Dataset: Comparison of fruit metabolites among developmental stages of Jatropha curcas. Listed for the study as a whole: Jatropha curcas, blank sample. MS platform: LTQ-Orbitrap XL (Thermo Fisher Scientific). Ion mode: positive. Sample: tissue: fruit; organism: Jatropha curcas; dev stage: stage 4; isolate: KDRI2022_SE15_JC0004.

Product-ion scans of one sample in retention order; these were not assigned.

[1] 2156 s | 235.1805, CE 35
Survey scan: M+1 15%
mz <- c(86.0520, 87.1744)
i <- c(100.0, 5.5)

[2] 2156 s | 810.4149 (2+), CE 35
mz <- c(665.8309, 666.5181, 680.0554, 681.0816, 722.6202, 736.5567, 737.5578, 788.0662, 801.7227, 802.5024, 1065.4290, 1164.4525, 1165.5132, 1221.4532)
i <- c(6.3, 8.0, 46.4, 11.3, 14.8, 100.0, 22.1, 15.2, 25.1, 8.5, 8.7, 17.5, 11.9, 7.0)

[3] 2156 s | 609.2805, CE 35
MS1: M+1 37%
mz <- c(195.1054, 236.1514, 365.2247, 366.2100, 368.2214, 369.3403, 397.1753, 398.2081, 436.3544, 437.3499, 448.2391, 449.2068, 578.3788, 592.1918)
i <- c(17.1, 7.7, 7.8, 13.8, 8.3, 8.2, 63.6, 98.0, 11.5, 11.8, 65.3, 100.0, 32.8, 6.6)

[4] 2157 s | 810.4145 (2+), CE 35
mz <- c(665.9097, 666.5485, 680.0221, 681.0994, 722.6170, 736.5484, 737.5546, 788.0383, 801.7742, 1065.4095, 1066.4539, 1164.4768, 1165.5299, 1221.4438)
i <- c(7.2, 6.6, 51.3, 9.9, 12.6, 100.0, 20.3, 16.5, 11.9, 6.4, 5.5, 19.7, 11.2, 6.6)

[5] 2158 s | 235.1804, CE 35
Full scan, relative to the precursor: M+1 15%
mz <- c(86.0635, 87.0663)
i <- c(100.0, 5.9)

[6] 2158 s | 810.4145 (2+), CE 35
mz <- c(666.0896, 680.0539, 681.0917, 722.6331, 736.5591, 737.5375, 787.8063, 788.5067, 793.7237, 801.9473, 1065.4297, 1164.4421, 1165.4678, 1221.5466)
i <- c(12.2, 50.8, 12.8, 14.8, 100.0, 22.8, 8.4, 10.6, 6.1, 34.3, 8.2, 22.3, 14.4, 6.4)

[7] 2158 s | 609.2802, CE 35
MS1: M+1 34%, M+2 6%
mz <- c(195.0828, 196.2029, 236.1637, 365.2180, 366.3040, 368.2295, 369.2828, 397.2651, 398.2453, 436.1957, 437.2856, 448.2211, 449.2106, 578.2773)
i <- c(17.9, 7.2, 7.0, 9.3, 12.7, 7.4, 9.9, 55.9, 100.0, 8.9, 11.9, 59.9, 99.0, 34.6)

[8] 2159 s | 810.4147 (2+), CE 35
mz <- c(665.8266, 666.4898, 680.0208, 680.9402, 722.5856, 736.5715, 737.5014, 787.7527, 788.5701, 801.8400, 1065.4410, 1164.4429, 1165.5146, 1221.5044)
i <- c(6.5, 9.2, 50.5, 8.8, 14.8, 100.0, 19.0, 8.5, 11.0, 13.9, 8.0, 17.2, 11.7, 7.5)

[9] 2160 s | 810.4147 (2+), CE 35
mz <- c(666.1187, 679.8148, 680.4662, 722.6529, 736.3701, 737.0550, 738.0204, 788.3174, 801.7673, 802.5550, 1065.3909, 1164.4285, 1165.4802, 1221.4662)
i <- c(18.7, 39.0, 43.8, 14.3, 100.0, 81.4, 11.1, 15.5, 47.1, 10.7, 9.9, 34.2, 18.1, 12.9)

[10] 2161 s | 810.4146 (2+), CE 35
mz <- c(666.1186, 680.0840, 681.0949, 722.3590, 723.1032, 736.3049, 737.0718, 788.0781, 793.1297, 801.8069, 1065.4465, 1164.4801, 1165.5336, 1221.4937)
i <- c(24.7, 83.4, 23.3, 12.8, 16.2, 98.0, 100.0, 25.1, 11.2, 25.6, 12.9, 35.4, 23.0, 12.7)

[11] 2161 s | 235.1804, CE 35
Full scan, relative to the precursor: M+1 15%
mz <- c(86.0243, 87.1454)
i <- c(100.0, 5.9)

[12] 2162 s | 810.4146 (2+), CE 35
mz <- c(665.8951, 666.5308, 680.0994, 680.8893, 722.4960, 736.6065, 737.4224, 738.1215, 788.0331, 801.8120, 1065.4608, 1164.4543, 1165.4680, 1221.4333)
i <- c(7.6, 8.2, 45.2, 6.6, 10.4, 100.0, 17.1, 5.8, 13.6, 23.7, 7.8, 18.7, 10.2, 6.5)

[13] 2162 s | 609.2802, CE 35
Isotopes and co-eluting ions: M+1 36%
mz <- c(195.0326, 236.1061, 365.2825, 366.3252, 368.2456, 369.2762, 397.3938, 398.2513, 436.1848, 437.2418, 448.2117, 449.1926, 577.6666, 578.3154)
i <- c(14.4, 9.4, 8.2, 12.3, 8.5, 9.7, 62.9, 92.2, 9.1, 11.3, 56.3, 100.0, 9.2, 31.6)

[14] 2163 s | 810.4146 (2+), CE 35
mz <- c(665.7992, 666.5579, 679.8354, 680.5546, 723.0554, 736.3807, 737.0383, 737.9555, 788.0380, 801.8503, 1065.4321, 1164.4678, 1165.4744, 1221.4846)
i <- c(11.2, 13.8, 49.0, 41.7, 11.8, 100.0, 81.6, 11.4, 25.3, 25.2, 13.7, 32.5, 18.8, 14.0)

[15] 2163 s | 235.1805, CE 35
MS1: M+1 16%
mz <- c(86.0788, 87.0417)
i <- c(100.0, 4.8)

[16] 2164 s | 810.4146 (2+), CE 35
mz <- c(666.1038, 680.0584, 681.0377, 722.5958, 736.3279, 737.0327, 787.8087, 788.5640, 801.8932, 1065.4221, 1164.3849, 1165.4760, 1166.4619, 1221.4646)
i <- c(16.9, 75.7, 18.1, 16.9, 83.2, 100.0, 13.5, 18.1, 48.9, 12.2, 27.8, 17.0, 8.3, 12.7)

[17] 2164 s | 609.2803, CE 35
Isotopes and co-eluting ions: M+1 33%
mz <- c(195.0239, 196.1325, 236.1541, 365.2131, 366.2505, 368.2407, 369.2424, 397.1968, 398.2274, 436.3087, 437.2126, 448.2128, 449.1970, 578.2843)
i <- c(14.9, 5.1, 7.1, 7.6, 11.9, 7.4, 8.7, 55.0, 100.0, 11.1, 10.8, 56.3, 91.7, 32.9)

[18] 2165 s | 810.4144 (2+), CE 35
mz <- c(666.1014, 679.7969, 680.5104, 722.6384, 736.5391, 737.4969, 788.0831, 801.9867, 1065.4121, 1066.3973, 1164.4031, 1165.4717, 1221.4058, 1222.4205)
i <- c(12.0, 26.0, 31.7, 13.0, 100.0, 20.2, 16.0, 9.9, 7.8, 4.4, 18.3, 12.5, 7.8, 5.9)

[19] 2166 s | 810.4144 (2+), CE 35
mz <- c(666.1367, 680.0635, 681.0696, 722.6569, 736.3994, 737.0818, 738.0657, 788.1469, 793.2195, 801.8953, 1065.4268, 1164.4971, 1165.5159, 1221.4581)
i <- c(21.3, 83.7, 19.0, 18.8, 100.0, 90.1, 11.2, 23.8, 9.6, 51.8, 14.4, 35.5, 18.1, 14.3)

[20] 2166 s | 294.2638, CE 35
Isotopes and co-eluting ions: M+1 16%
mz <- c(173.0136, 174.0964, 249.0494, 250.0596, 277.1705)
i <- c(1.4, 1.8, 26.7, 100.0, 5.8)

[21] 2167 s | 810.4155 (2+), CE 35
mz <- c(666.0826, 679.8212, 680.5490, 722.6220, 736.3476, 737.1285, 788.0838, 793.5029, 801.7336, 1065.4530, 1164.4419, 1165.4672, 1221.4592, 1222.5659)
i <- c(22.8, 42.1, 45.8, 20.8, 100.0, 86.5, 22.9, 14.6, 24.1, 14.1, 28.3, 15.1, 10.4, 11.3)

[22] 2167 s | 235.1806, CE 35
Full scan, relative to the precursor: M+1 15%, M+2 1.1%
mz <- c(86.0160, 87.0814)
i <- c(100.0, 6.3)

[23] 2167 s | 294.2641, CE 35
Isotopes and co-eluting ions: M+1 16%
mz <- c(173.0541, 249.0427, 250.0405)
i <- c(2.7, 100.0, 12.0)

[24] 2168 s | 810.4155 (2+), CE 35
mz <- c(666.5052, 679.8126, 680.5520, 722.8387, 736.3196, 736.9941, 788.2711, 801.8704, 802.5219, 1065.4187, 1066.3779, 1164.4902, 1165.4373, 1222.5061)
i <- c(11.3, 18.0, 51.6, 14.1, 29.1, 100.0, 15.0, 25.9, 41.2, 6.6, 8.6, 15.2, 21.6, 9.6)

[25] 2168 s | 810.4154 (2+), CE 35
mz <- c(666.1475, 680.0613, 681.0278, 722.3973, 723.0639, 736.5554, 737.3747, 788.0697, 793.4902, 801.7062, 1065.3706, 1164.4490, 1165.5437, 1221.5273)
i <- c(16.7, 46.2, 9.1, 7.7, 8.8, 100.0, 13.8, 14.2, 6.0, 12.3, 7.5, 18.9, 11.8, 8.8)

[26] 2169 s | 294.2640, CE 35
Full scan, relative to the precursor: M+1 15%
mz <- c(172.9963, 249.0209, 250.1187)
i <- c(3.3, 100.0, 12.9)

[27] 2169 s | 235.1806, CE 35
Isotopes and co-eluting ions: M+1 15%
mz <- c(86.0646, 87.0496)
i <- c(100.0, 5.5)

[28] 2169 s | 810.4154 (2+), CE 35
mz <- c(666.2108, 680.2067, 680.9929, 722.7515, 736.6749, 737.4962, 788.2739, 789.1082, 793.6552, 802.2778, 1066.4133, 1164.4500, 1165.4866, 1222.4962)
i <- c(18.7, 54.2, 12.5, 13.3, 100.0, 31.0, 17.4, 6.2, 6.9, 75.3, 8.7, 12.0, 21.6, 10.9)

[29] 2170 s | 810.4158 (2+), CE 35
mz <- c(666.0500, 680.0302, 680.9150, 722.5317, 736.5806, 737.5449, 788.1181, 793.0659, 801.7358, 1065.4751, 1164.4540, 1165.4823, 1221.4255, 1222.5452)
i <- c(8.9, 43.0, 6.4, 9.2, 100.0, 15.3, 13.2, 6.7, 12.1, 9.1, 17.0, 10.6, 8.3, 5.8)

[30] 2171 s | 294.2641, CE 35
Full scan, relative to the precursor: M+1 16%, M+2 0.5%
mz <- c(173.1708, 248.4811, 249.0946, 250.1038)
i <- c(3.0, 11.2, 100.0, 12.1)

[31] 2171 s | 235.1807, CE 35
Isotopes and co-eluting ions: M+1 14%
mz <- c(86.0551, 87.0541)
i <- c(100.0, 6.3)

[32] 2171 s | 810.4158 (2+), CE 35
mz <- c(666.2469, 680.3682, 723.1031, 736.4112, 737.0690, 788.2682, 789.0693, 801.8956, 802.5181, 1066.4448, 1164.6536, 1165.5131, 1166.5054, 1222.6558)
i <- c(14.1, 70.0, 17.4, 36.0, 100.0, 16.6, 8.0, 25.3, 42.5, 9.5, 19.6, 18.2, 6.5, 12.6)

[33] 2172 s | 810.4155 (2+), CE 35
mz <- c(666.1052, 680.0781, 681.0985, 722.5828, 736.3303, 736.9814, 737.9665, 787.7904, 788.5842, 801.7151, 1065.4077, 1164.4452, 1165.4163, 1221.4766)
i <- c(16.8, 75.2, 18.3, 19.0, 92.2, 100.0, 9.3, 13.8, 15.2, 15.0, 11.6, 27.8, 17.1, 14.6)

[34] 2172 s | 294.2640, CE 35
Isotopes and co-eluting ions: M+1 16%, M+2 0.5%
mz <- c(173.0262, 249.0050, 250.0087)
i <- c(2.5, 100.0, 11.9)

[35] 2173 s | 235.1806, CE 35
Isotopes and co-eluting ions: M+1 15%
mz <- c(86.0524, 87.0475)
i <- c(100.0, 5.9)

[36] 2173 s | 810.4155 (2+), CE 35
mz <- c(666.1489, 680.1315, 681.0317, 722.6658, 736.6442, 737.4534, 788.5784, 801.7723, 802.4419, 1065.3644, 1164.4252, 1165.5017, 1221.4529, 1222.5259)
i <- c(15.6, 62.5, 9.7, 11.9, 100.0, 22.4, 16.6, 31.7, 30.0, 8.3, 17.8, 16.8, 7.0, 7.0)

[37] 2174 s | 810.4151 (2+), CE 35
mz <- c(666.0982, 679.7990, 680.4992, 722.3144, 723.0239, 736.3976, 737.0691, 788.0084, 793.5432, 801.7868, 1065.4159, 1164.3607, 1165.4836, 1221.4745)
i <- c(19.9, 46.2, 54.7, 9.1, 15.6, 100.0, 83.8, 24.1, 10.7, 20.5, 12.9, 30.5, 20.8, 15.4)

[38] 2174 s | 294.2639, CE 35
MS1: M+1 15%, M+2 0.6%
mz <- c(173.1097, 249.0416, 249.9997)
i <- c(2.5, 100.0, 12.9)

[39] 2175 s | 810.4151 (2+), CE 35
mz <- c(666.2739, 680.1111, 680.9664, 722.3629, 723.0999, 736.7068, 737.5189, 788.5502, 801.8099, 802.4772, 1066.4498, 1164.4302, 1165.4644, 1222.4785)
i <- c(13.6, 53.2, 11.1, 6.7, 8.7, 100.0, 18.4, 12.7, 25.6, 29.1, 7.7, 16.0, 17.6, 7.6)

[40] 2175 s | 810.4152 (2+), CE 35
mz <- c(666.0975, 680.0417, 681.0300, 722.5826, 736.5494, 737.5292, 788.0491, 793.2507, 801.6985, 1065.4370, 1164.4569, 1165.5309, 1221.5105, 1222.5298)
i <- c(12.4, 54.1, 9.3, 11.9, 100.0, 18.7, 15.9, 5.9, 12.3, 8.1, 19.2, 12.1, 8.8, 5.9)

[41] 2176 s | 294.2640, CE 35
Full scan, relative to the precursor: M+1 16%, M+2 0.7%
mz <- c(173.0337, 248.9718, 250.0225)
i <- c(2.7, 100.0, 13.6)

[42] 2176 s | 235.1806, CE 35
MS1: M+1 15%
mz <- c(86.0702, 87.1085)
i <- c(100.0, 6.2)

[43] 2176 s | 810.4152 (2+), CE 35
mz <- c(666.1442, 680.1216, 681.0012, 723.0396, 736.7078, 737.4492, 787.8578, 788.5921, 801.7920, 802.4648, 1065.3682, 1164.4326, 1165.5229, 1222.4795)
i <- c(13.5, 57.7, 13.5, 13.3, 100.0, 23.0, 7.1, 15.3, 28.5, 33.1, 6.8, 17.5, 17.7, 8.6)

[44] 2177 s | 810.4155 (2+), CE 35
mz <- c(666.0857, 679.8752, 680.6329, 722.6012, 736.3887, 737.0463, 788.0666, 793.5334, 801.8210, 1065.4036, 1164.4452, 1165.4551, 1221.4563, 1222.4927)
i <- c(20.6, 52.6, 42.4, 17.7, 100.0, 69.3, 20.6, 8.9, 15.3, 11.6, 28.9, 17.8, 11.6, 8.8)

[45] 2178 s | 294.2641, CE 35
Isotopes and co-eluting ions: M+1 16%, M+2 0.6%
mz <- c(173.1408, 248.9889, 250.0562)
i <- c(2.5, 100.0, 12.8)

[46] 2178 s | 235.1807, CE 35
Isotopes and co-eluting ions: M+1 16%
mz <- c(86.0596, 87.0354)
i <- c(100.0, 5.8)

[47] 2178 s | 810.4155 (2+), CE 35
mz <- c(665.8297, 666.5615, 679.7950, 680.5678, 722.7405, 736.3058, 737.0488, 788.5061, 801.8651, 802.4843, 1065.4384, 1164.4216, 1165.4465, 1222.5500)
i <- c(8.4, 13.9, 29.0, 51.1, 17.0, 45.9, 100.0, 19.2, 41.5, 31.5, 9.6, 20.6, 21.4, 9.1)

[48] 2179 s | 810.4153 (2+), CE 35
mz <- c(666.0101, 679.8665, 680.5403, 722.5814, 736.2962, 737.0187, 788.0467, 793.2882, 801.7686, 1065.4810, 1164.4395, 1165.4958, 1221.4694, 1222.4971)
i <- c(21.7, 51.1, 40.8, 19.9, 90.5, 100.0, 23.4, 10.1, 20.5, 13.3, 31.5, 21.6, 13.2, 9.3)

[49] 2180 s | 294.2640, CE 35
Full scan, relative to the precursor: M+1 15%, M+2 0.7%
mz <- c(173.1450, 248.9690, 250.0417)
i <- c(2.0, 100.0, 14.2)

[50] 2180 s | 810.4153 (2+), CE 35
mz <- c(666.1470, 680.1618, 681.0483, 722.4007, 723.1120, 736.9034, 788.2184, 802.2477, 1065.4022, 1066.3820, 1164.4143, 1165.4573, 1221.4912, 1222.4683)
i <- c(13.7, 46.0, 12.1, 5.6, 8.8, 100.0, 12.3, 46.8, 6.1, 7.4, 13.4, 16.7, 5.7, 7.5)

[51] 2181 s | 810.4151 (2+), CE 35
mz <- c(666.0189, 680.0262, 681.0513, 722.2957, 722.9832, 736.5931, 737.6512, 788.0916, 801.7418, 1065.4810, 1164.4808, 1165.4794, 1221.5460, 1222.5176)
i <- c(12.7, 43.3, 12.5, 6.0, 7.3, 100.0, 17.1, 14.2, 13.8, 6.8, 16.2, 10.5, 6.8, 5.1)

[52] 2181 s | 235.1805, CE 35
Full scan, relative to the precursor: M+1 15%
mz <- c(86.0355, 87.0807)
i <- c(100.0, 6.7)

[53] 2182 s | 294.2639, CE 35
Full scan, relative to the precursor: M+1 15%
mz <- c(172.9685, 248.9638, 250.0330)
i <- c(2.3, 100.0, 13.0)

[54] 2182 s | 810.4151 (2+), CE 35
mz <- c(666.2386, 680.1844, 680.9744, 722.9580, 736.7446, 737.4891, 788.2712, 789.1250, 793.6295, 802.4355, 1066.4144, 1164.4110, 1165.4929, 1222.5635)
i <- c(15.5, 54.5, 15.5, 14.4, 100.0, 33.7, 14.5, 8.5, 7.6, 59.3, 9.9, 13.7, 21.5, 12.0)

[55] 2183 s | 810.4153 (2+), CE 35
mz <- c(665.8812, 666.5881, 680.0463, 681.0494, 722.7628, 736.3102, 737.0786, 788.1461, 793.0457, 802.1924, 1065.4175, 1164.4435, 1165.4778, 1221.5159)
i <- c(14.8, 11.5, 87.5, 17.3, 23.5, 94.3, 100.0, 28.0, 10.1, 14.2, 13.9, 31.6, 17.5, 11.8)

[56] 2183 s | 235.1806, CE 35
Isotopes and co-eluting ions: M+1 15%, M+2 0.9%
mz <- c(86.0589, 87.1201)
i <- c(100.0, 6.0)

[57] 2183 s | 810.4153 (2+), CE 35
mz <- c(665.8295, 666.6375, 679.7978, 680.5324, 722.3387, 736.5439, 737.5436, 787.7921, 788.5195, 801.4291, 802.0292, 1164.4502, 1165.5129, 1221.4121)
i <- c(7.9, 7.2, 25.5, 31.4, 7.6, 100.0, 21.8, 9.0, 11.8, 6.7, 27.3, 19.8, 10.7, 7.4)

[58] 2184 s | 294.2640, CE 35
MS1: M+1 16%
mz <- c(115.9937, 172.7880, 174.1644, 249.2964, 250.1953, 259.2046, 277.2015)
i <- c(1.1, 1.2, 2.7, 47.2, 100.0, 1.0, 9.3)

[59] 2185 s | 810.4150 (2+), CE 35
mz <- c(666.0868, 680.0488, 681.0470, 722.3032, 723.0644, 736.5739, 737.5266, 788.0355, 802.0537, 1065.4121, 1164.4395, 1165.4587, 1221.5437, 1222.5348)
i <- c(17.1, 49.2, 12.3, 7.0, 8.8, 100.0, 17.3, 10.8, 10.3, 8.7, 21.4, 10.9, 8.2, 5.7)

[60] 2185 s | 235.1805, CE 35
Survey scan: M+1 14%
mz <- c(86.0740, 87.1388)
i <- c(100.0, 5.6)

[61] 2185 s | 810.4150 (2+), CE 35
mz <- c(665.7970, 666.5064, 679.8068, 680.5209, 722.6337, 736.2811, 737.0379, 788.0838, 801.7897, 802.5740, 1065.4314, 1164.4468, 1165.4041, 1221.4923)
i <- c(11.3, 12.5, 47.4, 48.4, 19.5, 100.0, 98.3, 27.7, 46.0, 13.1, 11.6, 29.2, 15.1, 11.5)

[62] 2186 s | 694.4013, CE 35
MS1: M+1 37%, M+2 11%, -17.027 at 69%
mz <- c(261.2289, 335.2650, 353.2986, 461.3978, 497.3415, 549.1557, 596.4480, 609.3119, 631.2380, 648.8273, 659.2248, 675.2740, 676.1449, 676.8604)
i <- c(15.2, 38.3, 80.9, 9.8, 70.7, 11.6, 8.2, 14.7, 8.5, 13.4, 100.0, 9.6, 65.4, 36.9)

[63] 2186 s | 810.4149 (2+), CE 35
mz <- c(666.0970, 680.0164, 681.0692, 722.7015, 736.3932, 737.1080, 788.0612, 793.0543, 801.8754, 1065.3698, 1066.4426, 1164.4285, 1165.5341, 1221.5142)
i <- c(21.5, 77.1, 14.8, 21.6, 100.0, 94.6, 25.0, 11.1, 22.9, 13.6, 7.4, 33.2, 20.3, 11.7)

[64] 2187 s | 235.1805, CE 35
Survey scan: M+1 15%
mz <- c(86.0598, 87.0548)
i <- c(100.0, 5.8)

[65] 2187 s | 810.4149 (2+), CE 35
mz <- c(665.8203, 666.5787, 679.7615, 680.5752, 722.3890, 723.1146, 736.3839, 737.0333, 788.0325, 801.9252, 1065.4070, 1164.3789, 1165.5609, 1221.4685)
i <- c(12.0, 9.2, 36.2, 44.2, 12.7, 9.7, 100.0, 81.6, 21.1, 44.4, 11.5, 26.2, 14.1, 9.9)

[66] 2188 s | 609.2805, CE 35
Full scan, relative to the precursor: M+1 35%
mz <- c(195.0464, 196.1281, 236.1675, 365.1824, 366.2189, 368.1971, 369.2256, 397.2445, 398.2472, 436.2272, 437.1493, 448.2239, 449.2135, 578.2919)
i <- c(15.5, 6.0, 6.9, 8.8, 13.6, 8.6, 11.3, 57.4, 99.7, 9.2, 13.3, 58.4, 100.0, 35.1)

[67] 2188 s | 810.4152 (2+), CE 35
mz <- c(666.0635, 679.7855, 680.4913, 722.6195, 736.5911, 737.5682, 787.7485, 788.5066, 793.1148, 801.8498, 1065.4103, 1164.4075, 1165.4352, 1221.4550)
i <- c(13.6, 27.3, 27.5, 13.0, 100.0, 15.5, 8.9, 10.5, 5.7, 15.4, 7.2, 16.9, 9.9, 7.7)

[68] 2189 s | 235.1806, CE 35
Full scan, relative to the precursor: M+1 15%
mz <- c(86.0282, 87.0819)
i <- c(100.0, 5.4)

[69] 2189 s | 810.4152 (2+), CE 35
mz <- c(666.1785, 680.0444, 722.4404, 723.1472, 736.5451, 737.4243, 738.2035, 788.0976, 801.7873, 802.4598, 1065.3058, 1164.4230, 1165.4810, 1221.4972)
i <- c(10.2, 49.0, 8.7, 7.4, 100.0, 19.2, 8.0, 13.3, 28.6, 9.7, 7.1, 21.4, 12.4, 8.0)

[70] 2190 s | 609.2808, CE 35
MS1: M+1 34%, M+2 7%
mz <- c(195.0966, 236.1085, 365.4180, 366.2607, 368.2272, 369.3121, 397.2513, 398.2692, 436.1879, 437.1760, 448.2335, 449.2659, 577.4939, 578.2794)
i <- c(18.3, 7.8, 10.8, 11.5, 7.5, 9.2, 63.6, 95.4, 7.9, 12.3, 64.8, 100.0, 9.2, 32.2)

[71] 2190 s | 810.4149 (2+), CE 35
mz <- c(665.8975, 666.6136, 680.0682, 681.0294, 722.3592, 723.0534, 736.5547, 737.5478, 788.0620, 801.8279, 1065.3455, 1164.4771, 1165.5198, 1221.4780)
i <- c(7.9, 6.7, 45.8, 9.6, 6.3, 7.0, 100.0, 17.4, 16.0, 10.6, 6.4, 18.5, 11.0, 6.5)

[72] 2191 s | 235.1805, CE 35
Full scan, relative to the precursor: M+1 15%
mz <- c(86.0485, 87.1236)
i <- c(100.0, 6.1)

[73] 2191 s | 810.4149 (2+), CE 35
mz <- c(665.8950, 679.8333, 680.5508, 722.3614, 723.0841, 736.3181, 737.0085, 788.0963, 801.3940, 802.0236, 1065.4436, 1164.4304, 1165.5122, 1221.4901)
i <- c(17.3, 51.8, 43.0, 12.1, 11.8, 88.7, 100.0, 26.2, 10.0, 50.0, 12.4, 31.5, 17.4, 12.6)

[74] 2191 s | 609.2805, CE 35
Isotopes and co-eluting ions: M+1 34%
mz <- c(195.1173, 196.1039, 236.1419, 365.2619, 366.2531, 368.1768, 369.2593, 397.2103, 398.1838, 436.2563, 437.2205, 448.2321, 449.1885, 578.2310)
i <- c(13.8, 6.3, 6.6, 6.2, 11.4, 7.7, 8.8, 51.6, 100.0, 6.5, 12.0, 52.9, 93.3, 28.1)

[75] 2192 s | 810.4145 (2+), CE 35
mz <- c(666.0637, 679.7629, 680.4977, 722.6747, 736.5889, 737.5632, 787.8402, 788.5760, 801.7623, 1065.3848, 1164.4679, 1165.5022, 1221.4382, 1222.5391)
i <- c(12.4, 27.8, 26.1, 12.4, 100.0, 14.3, 9.4, 7.8, 10.9, 7.3, 20.1, 10.5, 7.1, 5.8)

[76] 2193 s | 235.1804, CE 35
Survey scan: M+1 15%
mz <- c(86.0411, 87.1349)
i <- c(100.0, 5.6)

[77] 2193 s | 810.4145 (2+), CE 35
mz <- c(665.8167, 666.5844, 679.8834, 680.5575, 722.6178, 736.5715, 737.5259, 788.1068, 801.9943, 1065.4564, 1164.4540, 1165.4885, 1221.5331, 1222.5347)
i <- c(6.5, 8.7, 28.6, 29.4, 11.8, 100.0, 24.0, 17.3, 28.9, 8.8, 19.3, 12.2, 8.3, 5.3)

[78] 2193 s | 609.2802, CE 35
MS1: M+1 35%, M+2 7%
mz <- c(195.0490, 196.0877, 365.2020, 366.2248, 368.2471, 369.2483, 397.2370, 398.2583, 436.2032, 437.2822, 448.2087, 449.2046, 577.2582, 578.3874)
i <- c(17.4, 6.4, 7.4, 13.1, 6.4, 11.4, 59.6, 97.8, 9.5, 12.2, 67.7, 100.0, 7.4, 35.6)

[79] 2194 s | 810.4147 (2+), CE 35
mz <- c(666.0590, 679.7621, 680.6074, 722.5992, 736.5505, 737.5004, 787.8136, 788.5154, 793.5970, 801.7897, 1065.4138, 1164.4703, 1165.5376, 1221.5088)
i <- c(13.2, 26.2, 34.8, 12.0, 100.0, 19.7, 8.3, 7.1, 5.7, 13.0, 7.2, 20.3, 11.0, 7.5)

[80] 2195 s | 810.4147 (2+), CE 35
mz <- c(665.7890, 666.5630, 679.7907, 680.5240, 722.5794, 736.3273, 737.0668, 787.7835, 788.5141, 802.0656, 1065.4941, 1164.4973, 1165.4619, 1221.4833)
i <- c(12.3, 8.9, 44.2, 48.8, 18.4, 84.5, 100.0, 13.1, 16.3, 45.2, 11.7, 29.8, 17.2, 10.7)

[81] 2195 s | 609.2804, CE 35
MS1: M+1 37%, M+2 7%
mz <- c(195.0816, 236.1432, 365.2465, 366.2523, 368.2043, 369.2437, 397.2391, 398.1949, 436.1788, 437.2294, 448.2058, 449.2625, 577.2615, 578.2923)
i <- c(16.7, 8.5, 7.2, 11.1, 9.1, 9.1, 60.3, 97.6, 9.6, 11.1, 68.2, 100.0, 6.9, 30.3)

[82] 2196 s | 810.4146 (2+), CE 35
mz <- c(665.8015, 666.4625, 679.8065, 680.4493, 722.6109, 736.5604, 737.4329, 788.0490, 801.7972, 1065.4330, 1164.3915, 1165.5139, 1221.4441, 1222.4517)
i <- c(6.8, 8.2, 21.4, 34.3, 13.0, 100.0, 16.1, 12.8, 13.8, 10.0, 18.1, 11.5, 8.9, 6.5)

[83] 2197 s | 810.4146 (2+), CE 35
mz <- c(665.8969, 666.5166, 680.0775, 680.9295, 722.7343, 736.6190, 737.4980, 787.8383, 801.7656, 802.5393, 1065.4178, 1164.3633, 1165.4631, 1221.5007)
i <- c(7.6, 6.9, 43.0, 8.7, 13.9, 100.0, 14.0, 8.9, 22.8, 9.5, 7.8, 16.8, 10.6, 6.7)

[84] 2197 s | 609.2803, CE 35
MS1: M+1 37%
mz <- c(195.0349, 196.0616, 236.1495, 365.2126, 366.1878, 368.2154, 369.1712, 397.2557, 398.2285, 436.3835, 437.3343, 448.2414, 449.1907, 578.2687)
i <- c(15.1, 6.6, 7.8, 6.2, 12.8, 10.0, 10.1, 61.9, 98.2, 10.7, 13.0, 65.7, 100.0, 34.7)

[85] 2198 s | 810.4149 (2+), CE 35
mz <- c(666.1102, 680.0795, 681.0854, 722.6641, 736.6142, 737.5854, 787.8205, 788.6142, 801.7323, 1065.4010, 1164.3992, 1165.5033, 1221.4628, 1222.5074)
i <- c(12.1, 47.9, 10.6, 13.1, 100.0, 13.5, 8.9, 8.4, 12.1, 7.6, 18.9, 11.6, 7.8, 5.8)

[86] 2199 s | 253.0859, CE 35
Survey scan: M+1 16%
mz <- c(103.1300, 129.0240, 151.0011, 152.0461, 167.0513, 179.0702, 197.0723, 207.1049, 225.1938, 235.2057, 236.2114, 238.0366, 239.1022, 253.0880)
i <- c(0.7, 3.0, 22.6, 2.5, 0.9, 0.9, 0.9, 2.6, 2.0, 0.6, 0.6, 4.3, 0.7, 100.0)

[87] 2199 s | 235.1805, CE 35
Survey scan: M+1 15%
mz <- c(86.0517, 87.1259)
i <- c(100.0, 6.0)

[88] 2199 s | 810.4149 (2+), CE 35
mz <- c(666.5615, 679.8134, 680.4257, 722.7260, 736.7611, 737.5494, 788.2375, 801.7220, 802.4053, 1065.4761, 1164.3647, 1165.4214, 1166.4629, 1222.5521)
i <- c(11.9, 16.3, 49.0, 13.6, 100.0, 23.3, 11.4, 10.0, 49.9, 7.8, 12.0, 18.1, 7.7, 8.1)

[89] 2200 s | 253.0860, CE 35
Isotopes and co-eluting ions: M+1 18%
mz <- c(129.1140, 151.0128, 152.1232, 167.1631, 169.0306, 179.2172, 182.1164, 197.0769, 207.0670, 211.2670, 225.1264, 235.0739, 238.0943, 239.0781)
i <- c(14.8, 100.0, 11.2, 3.4, 2.4, 2.7, 2.3, 4.2, 8.2, 2.2, 10.4, 3.8, 18.2, 4.1)

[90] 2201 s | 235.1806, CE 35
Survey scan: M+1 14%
mz <- c(86.0383, 87.1331)
i <- c(100.0, 5.8)

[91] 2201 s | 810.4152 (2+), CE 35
mz <- c(665.8481, 666.5599, 679.8652, 680.5063, 722.6805, 736.3516, 737.0119, 788.5916, 801.7535, 802.5014, 1065.4854, 1164.4207, 1165.4691, 1222.5300)
i <- c(10.1, 12.0, 32.8, 50.1, 19.3, 55.3, 100.0, 19.5, 44.6, 35.4, 11.2, 22.8, 20.6, 10.1)
